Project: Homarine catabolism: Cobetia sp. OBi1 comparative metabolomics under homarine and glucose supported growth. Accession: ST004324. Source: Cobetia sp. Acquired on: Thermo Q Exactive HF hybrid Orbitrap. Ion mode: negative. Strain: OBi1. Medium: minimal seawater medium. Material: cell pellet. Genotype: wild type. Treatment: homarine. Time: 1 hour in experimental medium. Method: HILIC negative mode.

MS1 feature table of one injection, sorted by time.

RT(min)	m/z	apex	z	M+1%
17.16	183.067	5.8e4	-	-
17.16	200.094	5.4e4	-	-
17.16	107.037	5.3e4	-	-
17.16	61.005	3.8e4	-	-
17.16	176.057	2.9e4	-	-
17.16	143.035	2.8e4	-	-
17.16	155.036	2.8e4	-	-
17.16	118.926	2.7e4	-	-
17.16	185.010	2.6e4	-	-
17.18	158.072	3.9e4	-	-
17.20	179.057	5.1e4	-	-
17.20	242.105	2.8e4	-	-
17.20	143.071	2.7e4	-	-
17.22	172.051	3.6e4	-	-
17.22	61.009	3.6e4	-	-
17.22	137.071	2.7e4	-	-
17.29	156.996	2.7e4	-	-
17.32	96.976	2.7e5	-	-
17.34	126.904	1.5e5	-	-
17.34	267.073	1.4e5	-	-
17.34	134.894	1.1e5	-	-
17.34	208.934	4.6e4	-	-
17.34	167.836	3.9e4	-	-
17.34	121.059	3.1e4	-	-
17.34	134.865	3.0e4	-	-
17.34	146.046	2.8e4	-	-
17.36	98.966	2.5e5	-	-
17.36	132.867	4.5e4	-	-
17.39	230.105	4.0e4	-	-
17.41	61.036	4.8e4	-	-
17.41	207.088	2.7e4	-	-
17.44	143.071	3.6e4	-	-
17.51	158.055	2.9e4	-	-
17.53	126.904	1.4e5	-	-
17.53	134.894	1.2e5	-	-
17.53	267.073	1.1e5	-	-
17.53	132.867	5.9e4	-	-
17.53	169.833	5.6e4	-	-
17.57	61.002	1.1e5	-	-
17.57	260.874	7.8e4	-	-
17.60	158.925	5.6e4	-	-
17.60	398.874	3.5e4	-	-
17.62	93.019	5.7e4	-	-
17.62	73.016	4.7e4	-	-
17.62	168.041	3.7e4	-	-
17.62	120.031	2.9e4	-	-
17.62	85.003	2.7e4	-	-
17.64	200.057	4.0e4	-	-
17.64	282.856	3.3e4	-	-
17.64	239.105	3.0e4	-	-
17.64	192.078	2.8e4	-	-
17.65	61.115	1.3e5	-	-
17.65	186.933	3.4e4	-	-
17.65	61.006	3.3e4	-	-
17.67	91.021	1.7e5	-	-
17.67	215.010	9.5e4	-	-
17.67	212.017	5.0e4	-	-
17.67	61.009	4.3e4	-	-
17.67	188.094	3.7e4	-	-
17.67	392.864	3.1e4	-	-
17.67	171.019	2.9e4	-	-
17.67	124.039	2.9e4	-	-
17.67	84.021	2.7e4	-	-
17.67	139.014	2.6e4	-	-
17.69	100.003	9.0e4	-	-
17.69	61.017	6.3e4	-	-
17.69	164.065	3.2e4	-	-
17.69	185.010	3.0e4	-	-
17.69	191.019	2.8e4	-	-
17.69	78.972	2.7e4	-	-
17.71	98.024	2.7e5	-	-
17.71	108.019	2.7e5	-	-
17.71	76.987	2.7e5	-	-
17.71	93.008	2.4e5	-	-
17.71	90.009	2.4e5	-	-
17.71	175.062	2.2e5	-	-
17.71	186.078	2.1e5	-	-
17.71	138.066	2.0e5	-	-
17.71	65.997	1.8e5	-	-
17.71	149.046	1.7e5	-	-
17.71	67.029	1.5e5	-	-
17.71	69.008	1.4e5	-	-
17.71	76.003	1.4e5	-	-
17.71	161.046	1.4e5	-	-
17.71	202.073	1.4e5	-	-
17.71	116.024	1.4e5	-	-
17.71	190.073	1.0e5	-	-
17.71	184.063	1.0e5	-	-
17.71	94.004	9.9e4	-	-
17.71	104.024	9.6e4	-	-
17.71	216.089	9.5e4	-	-
17.71	120.019	9.3e4	-	-
17.71	108.039	8.4e4	-	-
17.71	98.035	8.4e4	-	-
17.71	133.059	7.5e4	-	-
17.71	193.073	7.3e4	-	-
17.71	135.030	7.0e4	-	-
17.71	151.062	7.0e4	-	-
17.71	191.057	6.9e4	-	-
17.71	191.093	6.2e4	-	-
17.71	68.024	6.0e4	-	-
17.71	117.020	5.7e4	-	-
17.71	188.057	5.7e4	-	-
17.71	212.132	5.6e4	-	-
17.71	225.089	5.6e4	-	-
17.71	156.056	5.3e4	-	-
17.71	79.029	5.0e4	-	-
17.71	135.019	4.8e4	-	-
17.71	154.061	4.7e4	-	-
17.71	80.024	4.7e4	-	-
17.71	95.060	4.6e4	-	-
17.71	119.035	4.4e4	-	-
17.71	177.041	4.3e4	-	-
17.71	176.046	4.3e4	-	-
17.71	255.100	3.9e4	-	-
17.71	93.028	3.9e4	-	-
17.71	300.904	3.6e4	-	-
17.71	137.054	3.6e4	-	-
17.71	137.071	3.5e4	-	-
17.71	100.998	3.5e4	-	-
17.71	230.068	3.4e4	-	-
17.71	182.057	3.3e4	-	-
17.71	237.089	3.3e4	-	-
17.71	229.084	3.2e4	-	-
17.71	109.003	2.9e4	-	-
17.71	196.936	2.9e4	-	-
17.71	218.068	2.8e4	-	-
17.71	149.082	2.8e4	-	-
17.71	135.035	2.7e4	-	-
17.71	182.047	2.7e4	-	-
17.71	215.068	2.6e4	-	-
17.72	147.030	4.4e4	-	-
17.72	172.051	3.5e4	-	-
17.72	136.014	2.9e4	-	-
17.74	61.027	4.6e4	-	-
17.76	98.966	1.7e5	-	-
17.76	61.002	1.1e5	-	-
17.76	115.029	4.0e4	-	-
17.76	155.036	3.9e4	-	-
17.76	199.062	3.7e4	-	-
17.76	172.071	3.6e4	-	-
17.76	243.100	3.5e4	-	-
17.76	217.073	3.0e4	-	-
17.76	203.057	2.7e4	-	-
17.78	146.072	1.2e5	-	-
17.78	139.050	9.1e4	-	-
17.78	112.039	6.3e4	-	-
17.79	144.056	1.4e5	-	-
17.79	172.062	1.2e5	-	-
17.79	61.998	1.0e5	-	-
17.79	179.057	7.5e4	-	-
17.79	185.083	6.7e4	-	-
17.79	210.078	5.7e4	-	-
17.79	94.040	5.3e4	-	-
17.79	93.019	4.3e4	-	-
17.79	162.030	3.4e4	-	-
17.79	334.897	3.1e4	-	-
17.79	139.062	3.1e4	-	-
17.79	123.067	2.7e4	-	-
17.81	94.029	9.9e4	-	-
17.81	61.009	4.3e4	-	-
17.81	124.001	3.2e4	-	-
17.81	224.906	2.7e4	-	-
17.83	158.035	4.1e4	-	-
17.83	108.044	3.8e4	-	-
17.83	199.074	2.9e4	-	-
17.83	151.070	2.7e4	-	-
17.88	148.062	2.8e4	-	-
17.88	185.010	2.8e4	-	-
17.90	61.002	9.1e4	-	-
17.90	139.975	4.4e4	-	-
17.92	93.019	3.9e4	-	-
17.93	132.029	2.6e4	-	-
17.95	182.047	3.1e4	-	-
17.95	215.068	2.8e4	-	-
17.97	174.067	6.1e4	-	-
17.97	137.054	3.8e4	-	-
17.97	118.951	3.2e4	-	-
17.97	134.972	3.0e4	-	-
17.99	160.051	1.2e5	-	-
17.99	160.062	6.1e4	-	-
17.99	168.077	3.3e4	-	-
17.99	135.038	3.2e4	-	-
17.99	232.084	3.0e4	-	-
18.00	66.009	2.5e5	-	-
18.00	84.027	7.6e4	-	-
18.00	178.062	6.9e4	-	-
18.00	61.009	3.2e4	-	-
18.00	224.916	2.9e4	-	-
18.00	100.998	2.9e4	-	-
18.02	61.036	5.4e4	-	-
18.02	181.073	2.7e4	-	-
18.04	96.056	1.2e5	-	-
18.04	108.056	8.6e4	-	-
18.04	109.941	8.2e4	-	-
18.04	228.089	6.0e4	-	-
18.04	112.051	3.3e4	-	-
18.04	93.045	3.3e4	-	-
18.04	132.039	3.1e4	-	-
18.04	192.077	2.6e4	-	-
18.06	123.030	5.1e4	-	-
18.06	61.017	4.7e4	-	-
18.06	145.097	4.4e4	-	-
18.06	211.074	3.3e4	-	-
18.06	215.094	3.2e4	-	-
18.06	241.085	2.7e4	-	-
18.09	157.011	8.1e4	-	-
18.09	207.088	4.7e4	-	-
18.09	143.035	4.6e4	-	-
18.09	169.051	4.4e4	-	-
18.09	165.041	4.3e4	-	-
18.09	239.105	4.0e4	-	-
18.09	185.046	3.7e4	-	-
18.09	176.057	3.4e4	-	-
18.09	190.062	3.1e4	-	-
18.09	178.073	3.1e4	-	-
18.09	240.089	2.8e4	-	-
18.09	143.082	2.7e4	-	-
18.09	208.934	2.7e4	-	-
18.14	310.878	3.2e4	-	-
18.14	78.966	2.6e4	-	-
18.27	98.966	2.3e5	-	-
18.27	272.884	2.8e4	-	-
18.29	122.035	2.6e5	-	-
18.29	139.937	5.9e4	-	-
18.29	212.131	4.7e4	-	-
18.29	224.930	4.5e4	-	-
18.29	107.037	4.3e4	-	-
18.29	61.027	3.5e4	-	-
18.29	398.874	2.8e4	-	-
18.30	184.938	8.7e4	-	-
18.30	93.020	7.8e4	-	-
18.30	68.024	6.1e4	-	-
18.30	120.031	4.0e4	-	-
18.34	61.006	3.4e4	-	-
18.36	98.966	2.4e5	-	-
18.36	66.009	2.0e5	-	-
18.36	61.002	8.5e4	-	-
18.37	227.458	3.7e4	-	-
18.37	227.202	2.7e4	-	-
18.39	61.017	3.4e4	-	-
18.41	140.993	4.4e4	-	-
18.46	111.936	3.7e4	-	-
18.46	227.456	2.7e4	-	-
18.48	98.966	2.3e5	-	-
18.48	127.896	4.6e4	-	-
18.48	191.019	3.3e4	-	-
18.48	328.879	3.0e4	-	-
18.50	80.024	3.6e4	-	-
18.51	61.027	3.5e4	-	-
18.51	94.995	3.1e4	-	-
18.51	99.055	3.0e4	-	-
18.53	358.881	3.1e4	-	-
18.53	129.018	2.8e4	-	-
18.57	138.940	3.4e4	-	-
18.57	237.089	2.7e4	-	-
18.58	262.908	3.9e4	-	-
18.60	98.966	2.7e5	-	-
18.60	320.896	4.2e4	-	-
18.60	414.846	3.8e4	-	-
18.62	147.056	3.3e4	-	-
18.62	232.084	2.7e4	-	-
18.64	90.009	2.5e5	-	-
18.64	116.024	1.3e5	-	-
18.64	146.035	1.1e5	-	-
18.64	84.027	6.1e4	-	-
18.64	147.030	5.4e4	-	-
18.64	117.020	5.0e4	-	-
18.64	169.051	4.9e4	-	-
18.64	107.037	4.9e4	-	-
18.64	126.030	4.0e4	-	-
18.64	155.036	3.8e4	-	-
18.64	290.903	3.2e4	-	-
18.64	170.046	3.1e4	-	-
18.64	211.074	3.1e4	-	-
18.64	158.035	3.0e4	-	-
18.64	148.062	3.0e4	-	-
18.64	199.073	2.8e4	-	-
18.64	239.105	2.6e4	-	-
18.64	172.051	2.6e4	-	-
18.64	144.020	2.6e4	-	-
18.65	76.987	2.1e5	-	-
18.65	76.003	1.5e5	-	-
18.65	61.017	4.3e4	-	-
18.65	84.044	3.4e4	-	-
18.65	217.073	2.9e4	-	-
18.65	112.051	2.8e4	-	-
18.65	139.062	2.6e4	-	-
18.67	224.916	2.8e4	-	-
18.67	185.010	2.8e4	-	-
18.69	200.057	2.9e4	-	-
18.76	300.980	3.5e4	-	-
18.76	134.046	2.6e4	-	-
18.81	143.915	2.9e4	-	-
18.83	173.104	8.2e4	-	-
18.88	61.004	2.9e4	-	-
18.89	136.948	4.3e4	-	-
18.89	61.027	3.7e4	-	-
18.91	138.093	1.2e5	-	-
18.91	187.071	4.2e4	-	-
18.91	255.100	3.6e4	-	-
18.91	237.089	2.9e4	-	-
18.93	245.087	6.5e4	-	-
18.93	182.109	3.8e4	-	-
18.95	205.094	1.2e5	-	-
18.96	107.037	4.1e4	-	-
18.96	178.073	2.9e4	-	-
18.96	182.057	2.9e4	-	-
18.98	90.009	2.2e5	-	-
18.98	117.020	7.4e4	-	-
18.98	159.030	5.7e4	-	-
18.98	119.035	3.0e4	-	-
18.98	83.032	3.0e4	-	-
18.98	219.088	3.0e4	-	-
18.98	108.032	2.8e4	-	-
18.98	100.998	2.7e4	-	-
18.98	114.055	2.6e4	-	-
19.01	93.019	3.5e4	-	-
19.01	156.041	2.9e4	-	-
19.03	98.966	2.4e5	-	-
19.03	267.072	2.3e5	-	-
19.03	125.899	1.2e5	-	-
19.03	126.904	9.4e4	-	-
19.03	208.934	6.9e4	-	-
19.03	146.046	4.2e4	-	-
19.03	311.060	4.1e4	-	-
19.03	156.996	4.1e4	-	-
19.03	132.867	4.0e4	-	-
19.03	210.932	3.2e4	-	-
19.05	158.934	5.0e4	-	-
19.05	61.005	3.9e4	-	-
19.05	227.457	3.7e4	-	-
19.05	239.105	3.3e4	-	-
19.05	207.088	3.1e4	-	-
19.05	85.003	3.1e4	-	-
19.05	154.959	2.8e4	-	-
19.05	254.920	2.7e4	-	-
19.08	140.035	2.9e4	-	-
19.08	258.081	2.8e4	-	-
19.10	215.010	1.3e5	-	-
19.10	61.027	4.2e4	-	-
19.12	89.023	7.7e4	-	-
19.12	212.018	5.5e4	-	-
19.13	146.024	9.6e4	-	-
19.17	75.993	4.0e4	-	-
19.22	61.115	1.2e5	-	-
19.22	107.037	5.4e4	-	-
19.22	134.046	3.0e4	-	-
19.24	61.001	2.4e5	-	-
19.26	93.019	3.1e4	-	-
19.27	134.894	1.2e5	-	-
19.27	61.998	9.2e4	-	-
19.27	208.934	3.3e4	-	-
19.29	151.062	6.9e4	-	-
19.29	181.073	3.7e4	-	-
19.29	232.084	2.8e4	-	-
19.29	219.088	2.7e4	-	-
19.31	138.066	2.8e5	-	-
19.31	133.051	2.7e5	1	11
19.31	159.067	2.6e5	1	10
19.31	93.008	2.6e5	-	-
19.31	65.997	2.5e5	-	-
19.31	69.008	2.5e5	-	-
19.31	175.062	2.5e5	-	-
19.31	162.067	2.0e5	-	-
19.31	186.078	2.0e5	-	-
19.31	149.046	2.0e5	-	-
19.31	67.029	1.9e5	-	-
19.31	177.078	1.7e5	-	-
19.31	84.019	1.7e5	-	-
19.31	152.046	1.7e5	-	-
19.31	116.024	1.6e5	-	-
19.31	119.024	1.6e5	-	-
19.31	187.062	1.5e5	-	-
19.31	166.062	1.5e5	-	-
19.31	94.004	1.4e5	-	-
19.31	161.046	1.4e5	-	-
19.31	140.046	1.4e5	-	-
19.31	160.051	1.3e5	-	-
19.31	146.035	1.3e5	-	-
19.31	98.035	1.3e5	-	-
19.31	120.019	1.2e5	-	-
19.31	144.056	1.2e5	-	-
19.31	202.073	1.2e5	-	-
19.31	172.062	1.2e5	-	-
19.31	138.030	1.2e5	-	-
19.31	134.071	1.2e5	-	-
19.31	135.030	1.1e5	-	-
19.31	173.046	1.1e5	-	-
19.31	198.078	1.1e5	-	-
19.31	123.019	1.1e5	-	-
19.31	108.056	1.1e5	-	-
19.31	190.073	1.0e5	-	-
19.31	104.024	1.0e5	-	-
19.31	89.013	1.0e5	-	-
19.31	179.057	8.4e4	-	-
19.31	216.089	8.3e4	-	-
19.31	178.062	8.3e4	-	-
19.31	201.078	8.2e4	-	-
19.31	129.030	7.8e4	-	-
